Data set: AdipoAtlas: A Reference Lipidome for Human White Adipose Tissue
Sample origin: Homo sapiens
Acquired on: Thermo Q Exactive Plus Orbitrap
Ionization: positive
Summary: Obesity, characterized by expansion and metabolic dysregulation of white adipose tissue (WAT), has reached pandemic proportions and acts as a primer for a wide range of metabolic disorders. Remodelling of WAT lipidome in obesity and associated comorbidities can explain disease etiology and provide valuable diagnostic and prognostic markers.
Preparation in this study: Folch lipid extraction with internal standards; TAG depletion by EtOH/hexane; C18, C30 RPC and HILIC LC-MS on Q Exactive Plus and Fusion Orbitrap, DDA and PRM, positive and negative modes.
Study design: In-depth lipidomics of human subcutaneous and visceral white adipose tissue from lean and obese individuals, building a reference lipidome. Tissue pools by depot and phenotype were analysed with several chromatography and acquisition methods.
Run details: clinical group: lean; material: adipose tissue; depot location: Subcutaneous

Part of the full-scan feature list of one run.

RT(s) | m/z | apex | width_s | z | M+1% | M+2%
276 | 181.028 | 1.0e7 | 10 | - | - | -
276 | 430.389 | 3.9e6 | 5 | 1 | 27 | 5
277 | 175.985 | 5.8e6 | 23 | - | - | -
277 | 158.027 | 4.0e6 | 49 | - | - | -
278 | 157.975 | 2.3e7 | 15 | - | - | -
280 | 181.028 | 8.1e6 | 4 | - | - | -
280 | 198.185 | 6.0e6 | 116 | - | - | -
280 | 402.358 | 5.9e6 | 6 | 1 | 23 | 3
281 | 159.970 | 9.0e6 | 47 | - | - | -
282 | 158.973 | 3.0e6 | 126 | 1 | 6 | -
283 | 200.997 | 1.7e7 | 137 | 1 | 7 | -
283 | 181.028 | 1.1e7 | 6 | - | - | -
283 | 165.051 | 4.2e6 | 36 | - | - | -
283 | 199.999 | 4.0e6 | 183 | - | - | -
284 | 176.023 | 2.8e6 | 51 | - | - | -
284 | 199.001 | 4.3e7 | 191 | - | - | -
284 | 183.062 | 3.4e6 | 48 | - | - | -
289 | 158.013 | 1.4e7 | 30 | - | - | -
289 | 697.453 | 3.9e6 | 49 | - | - | -
290 | 157.975 | 2.2e7 | 9 | 1 | 5 | 40
290 | 175.985 | 5.7e6 | 10 | - | - | -
292 | 401.262 | 7.5e6 | 12 | 1 | 10 | -
294 | 443.272 | 9.4e6 | 16 | 2 | 46 | -
295 | 199.039 | 7.5e6 | 43 | - | - | -
295 | 211.012 | 4.5e6 | 67 | - | - | -
295 | 165.051 | 4.0e6 | 12 | - | - | -
295 | 175.985 | 5.6e6 | 70 | - | - | -
297 | 155.154 | 9.0e6 | 5 | 1 | 11 | -
302 | 170.190 | 6.7e6 | 5 | 1 | 12 | -
302 | 165.051 | 3.7e6 | 13 | - | - | -
304 | 158.013 | 1.3e7 | 5 | 1 | 5 | 1
304 | 198.185 | 6.2e6 | 24 | - | - | -
306 | 158.013 | 1.2e7 | 5 | - | - | -
309 | 198.185 | 6.1e6 | 9 | - | - | -
311 | 181.028 | 1.2e7 | 31 | - | - | -
311 | 183.062 | 3.0e6 | 63 | - | - | -
311 | 199.039 | 7.2e6 | 4 | - | - | -
311 | 719.466 | 3.5e6 | 43 | 2 | 74 | -
312 | 158.013 | 1.3e7 | 3 | - | - | -
316 | 200.997 | 1.3e7 | 3 | - | - | -
316 | 198.185 | 5.8e6 | 3 | - | - | -
317 | 199.039 | 7.0e6 | 27 | - | - | -
318 | 423.275 | 4.8e6 | 11 | 2 | 42 | -
321 | 465.286 | 6.0e6 | 13 | 2 | 42 | -
322 | 157.975 | 1.7e7 | 3 | - | - | -
323 | 198.185 | 6.2e6 | 18 | 1 | 15 | -
324 | 158.013 | 1.1e7 | 3 | - | - | -
325 | 158.013 | 1.2e7 | 5 | - | - | -
325 | 158.027 | 3.7e6 | 13 | - | - | -
335 | 741.479 | 2.8e6 | 44 | 2 | 76 | -
336 | 198.185 | 6.1e6 | 5 | - | - | -
338 | 158.027 | 3.9e6 | 13 | 1 | 7 | -
341 | 216.085 | 3.3e6 | 233 | - | - | -
341 | 231.116 | 3.2e6 | 214 | - | - | -
343 | 198.185 | 6.0e6 | 4 | - | - | -
343 | 371.327 | 3.8e6 | 5 | 1 | 27 | -
345 | 157.975 | 1.6e7 | 16 | - | - | -
346 | 198.185 | 6.1e6 | 10 | - | - | -
347 | 181.028 | 1.1e7 | 30 | - | - | -
347 | 199.039 | 5.9e6 | 8 | - | - | -
347 | 502.293 | 3.1e6 | 8 | 1 | 27 | 4
348 | 150.105 | 3.1e6 | 5 | 1 | 20 | 82
348 | 487.299 | 2.9e6 | 8 | 2 | 44 | -
349 | 199.039 | 5.3e6 | 7 | - | - | -
350 | 529.400 | 2.0e7 | 5 | 1 | 34 | 6
350 | 165.076 | 2.9e6 | 2 | - | - | -
350 | 265.204 | 8.3e7 | 5 | 2 | 35 | -
351 | 182.102 | 3.3e6 | 3 | - | - | -
352 | 487.353 | 3.0e6 | 9 | 1 | 25 | 4
352 | 343.296 | 6.2e6 | 6 | 1 | 23 | 2
352 | 263.044 | 4.2e6 | 6 | 1 | 10 | -
353 | 187.058 | 7.7e6 | 5 | 1 | 6 | 1
353 | 165.076 | 5.9e6 | 6 | 1 | 8 | -
353 | 182.102 | 4.4e6 | 5 | 1 | 6 | -
355 | 244.198 | 3.9e7 | 5 | 2 | 34 | -
356 | 487.390 | 1.1e7 | 5 | 1 | 30 | 5
357 | 214.090 | 7.2e7 | 185 | 1 | 11 | 1
357 | 158.027 | 3.8e6 | 12 | - | - | -
359 | 157.975 | 1.3e7 | 4 | - | - | -
359 | 199.039 | 4.4e6 | 6 | - | - | -
360 | 181.028 | 6.4e6 | 10 | - | - | -
362 | 180.978 | 6.6e6 | 4 | 1 | 4 | -
363 | 262.982 | 9.6e6 | 4 | 1 | 7 | -
363 | 280.954 | 3.4e6 | 4 | - | - | -
363 | 344.985 | 8.2e6 | 6 | 1 | 10 | -
363 | 426.988 | 4.1e6 | 15 | 1 | 14 | -
363 | 284.972 | 3.0e6 | 4 | - | - | -
364 | 666.986 | 5.8e6 | 10 | 2 | 45 | -
364 | 186.991 | 3.3e6 | 4 | - | - | -
364 | 254.983 | 6.1e6 | 12 | - | - | -
364 | 595.974 | 4.3e6 | 10 | - | - | -
364 | 748.989 | 4.1e6 | 10 | - | - | -
364 | 508.991 | 3.5e6 | 15 | 1 | 24 | -
364 | 830.992 | 3.1e6 | 10 | - | - | -
365 | 789.991 | 3.4e6 | 9 | 2 | 65 | -
365 | 585.485 | 3.2e6 | 10 | - | - | -
365 | 186.995 | 5.8e8 | 13 | 1 | 4 | 1
365 | 270.002 | 9.0e7 | 12 | 1 | 16 | -
365 | 625.985 | 6.7e6 | 5 | 1 | 17 | -
366 | 269.006 | 9.5e6 | 10 | - | - | -
366 | 1008.029 | 9.2e6 | 8 | 1 | 35 | -
366 | 843.521 | 7.2e6 | 7 | 1 | 14 | -
366 | 268.989 | 4.5e6 | 7 | - | - | -
366 | 269.010 | 3.4e6 | 5 | - | - | -
366 | 636.975 | 3.3e6 | 6 | 2 | 45 | -
366 | 500.992 | 3.2e6 | 12 | 1 | 13 | -
366 | 351.013 | 3.2e6 | 10 | - | - | -
366 | 433.020 | 3.1e6 | 10 | - | - | -
366 | 418.989 | 3.0e6 | 11 | - | - | -
366 | 884.021 | 1.3e7 | 8 | 1 | 21 | -
366 | 638.012 | 1.0e7 | 7 | - | - | -
366 | 599.015 | 8.3e6 | 9 | 1 | 13 | -
366 | 802.520 | 8.3e6 | 7 | 1 | 11 | -
366 | 884.523 | 6.7e6 | 7 | - | - | -
366 | 1007.527 | 4.4e6 | 7 | - | - | -
367 | 720.015 | 1.7e7 | 7 | - | - | -
367 | 925.524 | 5.8e6 | 6 | 1 | 23 | -
367 | 707.988 | 5.0e6 | 11 | 1 | 27 | -
367 | 1130.030 | 3.8e6 | 7 | 2 | 87 | -
367 | 638.514 | 3.6e6 | 7 | - | - | -
367 | 1089.531 | 3.0e6 | 8 | 2 | 201 | -
367 | 433.005 | 4.8e8 | 10 | 1 | 10 | 2
367 | 515.008 | 3.7e8 | 10 | 1 | 14 | 3
367 | 679.013 | 1.6e8 | 9 | 1 | 17 | 4
367 | 761.016 | 1.1e8 | 9 | 1 | 20 | 5
367 | 802.018 | 1.8e7 | 8 | 1 | 18 | -
367 | 966.024 | 9.3e6 | 7 | 1 | 29 | -
367 | 1048.027 | 6.4e6 | 7 | - | - | -
368 | 268.998 | 1.3e9 | 12 | - | - | -
368 | 351.001 | 4.7e8 | 10 | 1 | 9 | 2
368 | 597.011 | 2.2e8 | 9 | 1 | 16 | -
368 | 843.019 | 9.4e7 | 8 | 1 | 19 | 5
368 | 925.022 | 5.0e7 | 8 | 1 | 25 | 6
368 | 1007.025 | 3.7e7 | 8 | - | - | -
368 | 1089.029 | 1.5e7 | 8 | 1 | 40 | 10
368 | 761.518 | 7.9e6 | 7 | - | - | -
368 | 1171.032 | 7.7e6 | 8 | 1 | 37 | 10
368 | 720.517 | 7.0e6 | 7 | 1 | 20 | -
368 | 1048.529 | 3.6e6 | 7 | - | - | -
369 | 253.066 | 7.6e6 | 6 | - | - | -
369 | 966.526 | 4.7e6 | 8 | 2 | 58 | -
370 | 236.072 | 2.0e7 | 13 | 1 | 11 | -
370 | 543.982 | 5.9e6 | 11 | - | - | -
370 | 679.515 | 4.6e6 | 9 | - | - | -
371 | 584.983 | 8.4e6 | 11 | 1 | 14 | -
371 | 318.075 | 4.8e6 | 16 | - | - | -
371 | 231.084 | 4.0e6 | 6 | - | - | -
371 | 186.991 | 3.0e6 | 9 | - | - | -
371 | 814.572 | 8.9e6 | 7 | 1 | 50 | -
371 | 268.991 | 6.9e6 | 5 | - | - | -
371 | 896.575 | 4.6e6 | 7 | - | - | -
371 | 186.991 | 3.8e6 | 9 | - | - | -
372 | 268.992 | 3.7e6 | 7 | - | - | -
372 | 187.000 | 3.2e6 | 10 | - | - | -
374 | 788.556 | 3.0e7 | 7 | 1 | 49 | -
374 | 870.559 | 1.0e7 | 6 | 1 | 55 | -
374 | 856.582 | 5.1e6 | 6 | 1 | 60 | -
374 | 858.598 | 4.4e6 | 10 | 1 | 41 | -
374 | 952.562 | 3.3e6 | 5 | - | - | -
376 | 790.561 | 3.9e6 | 5 | - | - | -
377 | 766.574 | 2.1e7 | 6 | 1 | 48 | 11
377 | 914.585 | 1.1e7 | 6 | 1 | 54 | 17
377 | 912.569 | 7.9e6 | 6 | 1 | 59 | -
377 | 996.588 | 3.2e6 | 6 | 1 | 53 | 23
377 | 830.567 | 2.5e7 | 7 | 1 | 54 | -
378 | 832.582 | 4.0e7 | 7 | 1 | 52 | 11
378 | 180.978 | 3.0e6 | 7 | 1 | 6 | -
378 | 832.076 | 2.9e6 | 5 | - | - | -
379 | 810.600 | 4.3e7 | 8 | 1 | 52 | -
379 | 828.551 | 9.3e6 | 7 | 1 | 53 | -
381 | 886.554 | 1.2e7 | 5 | 1 | 53 | 15
381 | 818.566 | 4.3e6 | 6 | 2 | 81 | -
382 | 782.569 | 1.3e8 | 6 | 1 | 49 | -
382 | 804.551 | 8.4e7 | 4 | 1 | 49 | 7
382 | 768.590 | 2.5e7 | 10 | 1 | 49 | -
382 | 770.606 | 1.7e7 | 6 | 1 | 49 | -
382 | 794.605 | 1.6e7 | 6 | 1 | 50 | -
382 | 790.572 | 1.3e7 | 6 | 1 | 52 | -
382 | 792.588 | 1.2e7 | 6 | 1 | 46 | -
382 | 816.587 | 8.3e6 | 5 | 1 | 52 | -
382 | 199.001 | 6.9e6 | 9 | - | - | -
382 | 805.052 | 4.4e6 | 4 | 1 | 22 | -
382 | 802.535 | 4.1e6 | 5 | 1 | 58 | -
382 | 836.616 | 3.4e6 | 12 | 1 | 56 | -
382 | 200.997 | 2.9e6 | 9 | - | - | -
382 | 785.577 | 2.8e6 | 3 | - | - | -
385 | 834.598 | 6.8e6 | 8 | 1 | 59 | -
385 | 812.616 | 1.5e7 | 8 | 1 | 52 | -
386 | 157.975 | 4.4e6 | 9 | - | - | -
386 | 158.027 | 3.1e6 | 12 | - | - | -
387 | 764.556 | 2.1e7 | 6 | 1 | 48 | -
387 | 814.632 | 5.6e6 | 8 | 1 | 52 | -
387 | 796.621 | 3.5e6 | 11 | - | - | -
387 | 890.585 | 3.0e6 | 7 | 1 | 58 | -
388 | 742.574 | 6.4e7 | 6 | 1 | 46 | -
388 | 744.591 | 3.4e7 | 7 | 1 | 47 | 12
388 | 806.567 | 3.1e7 | 6 | 1 | 53 | -
388 | 824.556 | 5.2e6 | 6 | 1 | 54 | -
388 | 200.997 | 3.0e6 | 10 | - | - | -
388 | 822.540 | 3.6e6 | 5 | 1 | 51 | -
